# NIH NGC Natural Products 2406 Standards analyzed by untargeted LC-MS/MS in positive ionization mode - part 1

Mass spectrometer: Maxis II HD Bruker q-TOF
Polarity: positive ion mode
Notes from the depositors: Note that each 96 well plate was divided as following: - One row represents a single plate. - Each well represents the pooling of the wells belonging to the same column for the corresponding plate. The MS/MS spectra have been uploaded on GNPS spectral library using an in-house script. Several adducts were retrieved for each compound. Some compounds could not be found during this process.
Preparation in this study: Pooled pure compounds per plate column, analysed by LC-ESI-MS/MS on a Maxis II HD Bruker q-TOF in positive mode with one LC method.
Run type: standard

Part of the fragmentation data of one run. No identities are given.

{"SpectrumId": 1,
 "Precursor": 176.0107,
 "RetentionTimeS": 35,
 "productMz": [86.9951, 95.0088, 96.0096, 97.0000, 100.9354, 100.9832, 104.0141, 116.0060, 146.0068],
 "RelativeIntensity": [6, 100, 10, 6, 5, 8, 25, 31, 39]}

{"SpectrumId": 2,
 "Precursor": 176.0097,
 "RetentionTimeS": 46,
 "productMz": [76.9987, 86.0029, 86.9969, 95.0098, 95.9996, 99.0079, 100.0754, 104.0132, 105.0097, 107.0010, 107.9908, 116.0060, 117.0071, 124.9992, 126.8924, 146.0084],
 "RelativeIntensity": [21, 49, 21, 100, 7, 6, 5, 48, 6, 7, 6, 36, 5, 7, 6, 28]}

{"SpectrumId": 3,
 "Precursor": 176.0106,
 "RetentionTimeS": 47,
 "productMz": [76.9997, 86.0044, 87.9915, 95.0096, 96.0041, 104.0141, 105.0461, 107.0004, 116.0055, 125.0163, 146.0076, 151.9716],
 "RelativeIntensity": [6, 27, 9, 100, 6, 26, 8, 13, 44, 14, 12, 7]}

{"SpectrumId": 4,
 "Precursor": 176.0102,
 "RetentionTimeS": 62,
 "productMz": [77.0015, 86.0039, 86.9945, 88.0004, 95.0096, 95.0521, 96.0044, 99.0028, 104.0143, 116.0066, 118.9986, 125.0124, 134.9738, 146.0088],
 "RelativeIntensity": [11, 41, 19, 9, 100, 12, 8, 10, 28, 51, 16, 6, 7, 14]}

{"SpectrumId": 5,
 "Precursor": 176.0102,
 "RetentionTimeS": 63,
 "productMz": [76.9997, 77.9971, 86.0043, 86.9985, 87.0808, 87.1079, 95.0094, 96.0124, 104.0144, 107.9888, 116.0075, 125.0099, 146.0090],
 "RelativeIntensity": [36, 17, 60, 56, 8, 15, 92, 22, 100, 16, 62, 41, 44]}

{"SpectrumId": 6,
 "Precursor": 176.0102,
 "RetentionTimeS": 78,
 "productMz": [86.0044, 94.9922, 95.0095, 95.9845, 96.1039, 98.9323, 104.0141, 107.0005, 107.9929, 116.0095, 116.9970, 118.9380, 125.0138, 146.0084, 152.9494],
 "RelativeIntensity": [79, 45, 100, 20, 11, 6, 55, 11, 35, 34, 18, 14, 12, 39, 11]}

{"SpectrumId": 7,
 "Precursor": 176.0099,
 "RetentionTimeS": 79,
 "productMz": [73.9889, 76.9994, 77.9892, 85.9885, 86.0047, 86.9962, 94.9832, 95.0094, 95.9987, 104.0135, 105.0130, 106.9979, 116.0058, 118.9468, 129.0237],
 "RelativeIntensity": [5, 12, 8, 9, 38, 20, 7, 100, 8, 44, 12, 5, 46, 4, 6]}

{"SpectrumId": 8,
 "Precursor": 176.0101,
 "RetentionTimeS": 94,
 "productMz": [77.0005, 86.0039, 86.9950, 95.0096, 96.0003, 100.9848, 104.0147, 107.0021, 116.0061, 118.9516, 119.9202, 125.0107, 136.9540, 146.0106],
 "RelativeIntensity": [15, 39, 11, 100, 40, 11, 68, 12, 41, 6, 6, 8, 9, 24]}

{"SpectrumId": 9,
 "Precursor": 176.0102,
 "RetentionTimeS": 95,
 "productMz": [77.0011, 86.0053, 86.9949, 94.9284, 95.0097, 96.0074, 99.0031, 104.0155, 113.0208, 116.0044, 125.0130, 127.9641, 134.9772, 146.0038, 147.0087],
 "RelativeIntensity": [9, 49, 7, 5, 100, 18, 5, 26, 5, 6, 25, 4, 5, 11, 10]}

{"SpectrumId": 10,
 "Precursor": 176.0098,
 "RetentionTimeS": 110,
 "productMz": [76.9975, 77.9911, 85.9244, 86.0051, 88.0017, 90.0008, 94.9902, 95.0101, 95.9989, 99.1108, 104.0147, 106.9992, 116.0076, 125.0114],
 "RelativeIntensity": [8, 9, 7, 32, 9, 7, 13, 100, 14, 6, 32, 5, 43, 22]}

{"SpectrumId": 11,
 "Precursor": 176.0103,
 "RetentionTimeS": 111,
 "productMz": [77.0005, 77.9898, 86.0034, 86.9934, 94.9751, 95.0097, 95.1284, 96.0008, 97.9057, 97.9967, 104.0142, 116.0063, 125.0094, 137.0034, 146.0150],
 "RelativeIntensity": [9, 10, 5, 7, 6, 100, 4, 6, 6, 4, 23, 30, 4, 5, 3]}

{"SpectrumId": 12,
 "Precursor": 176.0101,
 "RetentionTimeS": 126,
 "productMz": [77.9424, 77.9871, 78.9930, 86.0065, 86.9934, 95.0092, 95.9931, 97.9958, 99.0082, 104.0155, 116.0054, 117.9995, 125.0098, 146.0054, 169.9706],
 "RelativeIntensity": [10, 9, 10, 63, 10, 76, 8, 9, 9, 100, 51, 11, 22, 39, 5]}

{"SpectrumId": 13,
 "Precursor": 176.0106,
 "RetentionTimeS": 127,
 "productMz": [72.9919, 76.9983, 86.0041, 86.9957, 95.0105, 95.9987, 103.9850, 104.0163, 106.9989, 111.9401, 116.0045, 116.0313, 136.9901, 156.9778],
 "RelativeIntensity": [5, 10, 46, 10, 100, 6, 5, 48, 11, 5, 14, 5, 4, 3]}

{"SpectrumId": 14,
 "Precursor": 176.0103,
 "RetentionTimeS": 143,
 "productMz": [77.9890, 86.0027, 95.0102, 97.9943, 102.9506, 104.0137, 107.9897, 116.0075, 118.9946, 125.0111],
 "RelativeIntensity": [14, 53, 100, 17, 5, 27, 16, 66, 11, 10]}

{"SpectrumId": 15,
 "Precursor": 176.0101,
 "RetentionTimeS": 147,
 "productMz": [77.0036, 86.0061, 86.9958, 95.0086, 96.0024, 100.9819, 104.0020, 107.9905, 116.0069, 125.0126, 146.0084],
 "RelativeIntensity": [9, 25, 21, 100, 14, 7, 21, 9, 39, 20, 15]}

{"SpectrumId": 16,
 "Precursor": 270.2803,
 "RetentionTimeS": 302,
 "productMz": [167.0279, 267.7019, 270.2786],
 "RelativeIntensity": [11, 5, 100]}

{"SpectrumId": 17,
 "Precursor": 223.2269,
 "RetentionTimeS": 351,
 "productMz": [79.0526, 81.0721, 82.0748, 91.0557, 92.0571, 93.0743, 94.0743, 95.0536, 106.0481, 107.0876, 108.0888, 109.0914, 110.0985, 119.0858, 120.0703, 132.9593, 136.1177, 149.1325, 150.1366, 164.1581, 176.0576, 206.1986],
 "RelativeIntensity": [30, 21, 15, 35, 10, 14, 22, 10, 16, 23, 12, 9, 14, 22, 18, 11, 15, 27, 100, 13, 14, 39]}

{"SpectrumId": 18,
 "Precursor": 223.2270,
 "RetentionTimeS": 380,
 "productMz": [79.0536, 81.0598, 81.0687, 91.0544, 93.0697, 105.0425, 105.0717, 106.0684, 107.0845, 110.0676, 110.0994, 121.1014, 122.1061, 132.9523, 135.1169, 136.1192, 149.1322, 150.1358, 164.9456, 205.1925, 206.1965, 223.2248],
 "RelativeIntensity": [12, 14, 15, 19, 22, 9, 9, 14, 26, 10, 7, 15, 18, 23, 7, 17, 39, 100, 11, 9, 7, 11]}

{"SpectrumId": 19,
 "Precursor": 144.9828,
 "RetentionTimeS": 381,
 "productMz": [90.9373, 91.0526, 98.9294, 121.9659, 131.9504],
 "RelativeIntensity": [11, 18, 5, 100, 10]}

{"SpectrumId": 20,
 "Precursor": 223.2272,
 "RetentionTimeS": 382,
 "productMz": [79.0583, 81.0697, 91.0522, 92.0572, 93.0695, 95.0849, 105.0473, 107.0872, 109.0630, 109.1031, 119.0851, 120.0689, 122.1043, 123.1102, 124.1203, 133.0761, 134.0764, 136.1250, 140.0496, 149.1329, 150.1377, 206.2020],
 "RelativeIntensity": [20, 12, 16, 35, 29, 17, 30, 23, 12, 9, 7, 8, 14, 8, 25, 13, 8, 8, 9, 36, 100, 13]}

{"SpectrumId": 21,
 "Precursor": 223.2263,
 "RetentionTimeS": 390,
 "productMz": [79.0527, 87.9217, 91.0473, 92.0550, 94.0734, 95.0861, 96.9196, 105.0423, 106.0731, 107.0857, 110.1055, 119.0306, 119.0596, 120.0609, 121.0325, 121.0985, 135.1197, 149.1335, 150.1368, 178.1689, 205.1969, 206.2010],
 "RelativeIntensity": [35, 12, 10, 14, 25, 25, 8, 7, 11, 21, 16, 7, 9, 7, 12, 12, 9, 37, 100, 10, 8, 23]}

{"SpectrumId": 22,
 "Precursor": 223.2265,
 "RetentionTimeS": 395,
 "productMz": [79.0544, 80.0544, 81.0685, 82.0721, 91.0570, 93.0697, 94.0770, 97.0945, 105.0734, 106.0735, 107.0853, 108.0890, 114.9519, 121.1029, 122.1048, 134.1124, 135.1166, 136.1238, 142.9548, 149.1303, 150.1376, 206.1989],
 "RelativeIntensity": [7, 6, 10, 13, 19, 8, 33, 5, 8, 6, 14, 21, 6, 12, 13, 6, 11, 7, 6, 14, 100, 8]}

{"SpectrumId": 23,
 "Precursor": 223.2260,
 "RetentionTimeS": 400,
 "productMz": [80.0586, 81.0728, 92.0586, 93.0702, 103.0556, 105.0352, 106.0486, 106.0728, 107.0789, 109.1014, 110.1026, 123.0901, 136.1234, 138.1414, 140.9330, 142.9485, 149.1346, 150.1360, 154.9485, 195.0800, 206.1989, 223.2247],
 "RelativeIntensity": [12, 18, 15, 21, 8, 7, 7, 13, 20, 9, 6, 10, 8, 7, 7, 7, 26, 100, 8, 6, 37, 12]}

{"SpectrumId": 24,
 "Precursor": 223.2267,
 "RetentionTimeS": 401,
 "productMz": [79.0553, 81.0700, 82.0758, 91.0564, 93.0581, 93.0730, 105.0317, 107.0868, 108.0895, 110.1081, 119.0605, 121.0990, 122.1019, 124.1229, 140.9473, 149.1360, 150.1361, 153.9583, 165.9772, 200.9652, 206.1983, 207.2038],
 "RelativeIntensity": [18, 9, 12, 12, 8, 13, 16, 30, 22, 23, 9, 21, 13, 9, 10, 73, 100, 10, 10, 9, 22, 9]}

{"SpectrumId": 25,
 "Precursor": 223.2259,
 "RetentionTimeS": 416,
 "productMz": [78.0418, 79.0550, 86.0327, 91.0563, 94.0739, 96.0560, 106.0753, 108.0891, 109.1014, 118.0721, 119.0856, 121.1050, 122.1088, 123.1169, 124.1231, 135.1180, 136.1185, 149.1322, 150.1373, 151.1402, 206.1972, 207.1915],
 "RelativeIntensity": [13, 11, 15, 16, 15, 10, 11, 31, 8, 9, 11, 24, 18, 11, 12, 13, 10, 78, 100, 11, 12, 5]}

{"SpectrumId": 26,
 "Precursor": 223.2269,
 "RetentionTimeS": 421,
 "productMz": [81.0704, 93.0685, 94.0711, 96.0895, 105.0463, 105.0727, 106.0508, 106.0735, 107.0857, 108.0903, 109.1041, 123.0822, 123.1193, 124.9374, 133.0639, 134.0801, 135.1139, 149.1338, 150.1367, 151.1385, 206.2014, 207.1995],
 "RelativeIntensity": [6, 54, 11, 13, 22, 12, 11, 40, 44, 23, 15, 10, 12, 11, 9, 9, 10, 37, 100, 14, 17, 8]}

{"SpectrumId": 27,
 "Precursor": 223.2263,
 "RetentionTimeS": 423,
 "productMz": [79.0558, 91.0539, 93.0619, 94.0710, 95.0842, 105.0675, 106.0710, 107.0844, 108.0870, 119.0663, 122.1054, 123.1170, 133.0780, 135.1146, 136.1210, 149.1331, 150.1360, 164.1499, 206.1988],
 "RelativeIntensity": [16, 22, 10, 19, 11, 15, 8, 10, 22, 16, 30, 19, 8, 10, 5, 41, 100, 8, 6]}

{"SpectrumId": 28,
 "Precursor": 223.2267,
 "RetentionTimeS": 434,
 "productMz": [80.0585, 81.0695, 91.0531, 92.0607, 93.0717, 94.0750, 98.1029, 105.0477, 105.0676, 108.0895, 109.0987, 120.0662, 122.1048, 123.1236, 136.1181, 138.1402, 149.1298, 150.1371, 152.9378, 163.1480, 164.1539, 206.1911],
 "RelativeIntensity": [34, 8, 8, 22, 12, 22, 24, 5, 22, 10, 17, 10, 23, 10, 6, 8, 25, 100, 7, 10, 7, 18]}

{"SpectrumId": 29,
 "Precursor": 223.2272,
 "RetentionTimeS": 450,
 "productMz": [79.0537, 80.0553, 81.0714, 91.0526, 92.0567, 93.0683, 94.0728, 108.0903, 117.9385, 119.0640, 121.0991, 122.1032, 124.1176, 134.0779, 135.1154, 136.1227, 149.1343, 150.1352, 206.1996, 223.2257],
 "RelativeIntensity": [4, 8, 7, 15, 13, 9, 22, 17, 6, 7, 7, 8, 7, 8, 5, 11, 46, 100, 20, 6]}

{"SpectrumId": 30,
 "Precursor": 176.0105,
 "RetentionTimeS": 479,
 "productMz": [77.9878, 78.9742, 86.0042, 86.0863, 86.9949, 95.0091, 95.0666, 96.0028, 97.9974, 102.9571, 104.0138, 107.0018, 107.1377, 109.9861, 116.0054, 117.0077, 125.0131, 126.0107, 146.0074],
 "RelativeIntensity": [14, 6, 63, 5, 6, 100, 6, 24, 34, 8, 37, 22, 8, 9, 50, 8, 18, 6, 17]}

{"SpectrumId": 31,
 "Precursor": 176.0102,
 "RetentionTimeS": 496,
 "productMz": [72.9865, 76.9970, 77.9884, 85.9894, 86.0051, 86.9945, 91.9767, 95.0092, 96.0064, 100.9809, 102.9215, 102.9565, 104.0148, 105.0168, 116.0085, 125.0131, 146.0094],
 "RelativeIntensity": [4, 11, 5, 4, 26, 5, 4, 100, 3, 6, 3, 5, 19, 5, 24, 11, 14]}

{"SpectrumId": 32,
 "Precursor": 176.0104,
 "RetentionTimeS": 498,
 "productMz": [77.9914, 85.9850, 86.0055, 86.9912, 95.0096, 95.1177, 96.0040, 96.9961, 97.9940, 104.0136, 116.0063, 125.0088, 137.0021, 146.0052, 173.9499],
 "RelativeIntensity": [9, 4, 18, 5, 100, 5, 11, 6, 6, 43, 28, 29, 13, 9, 6]}
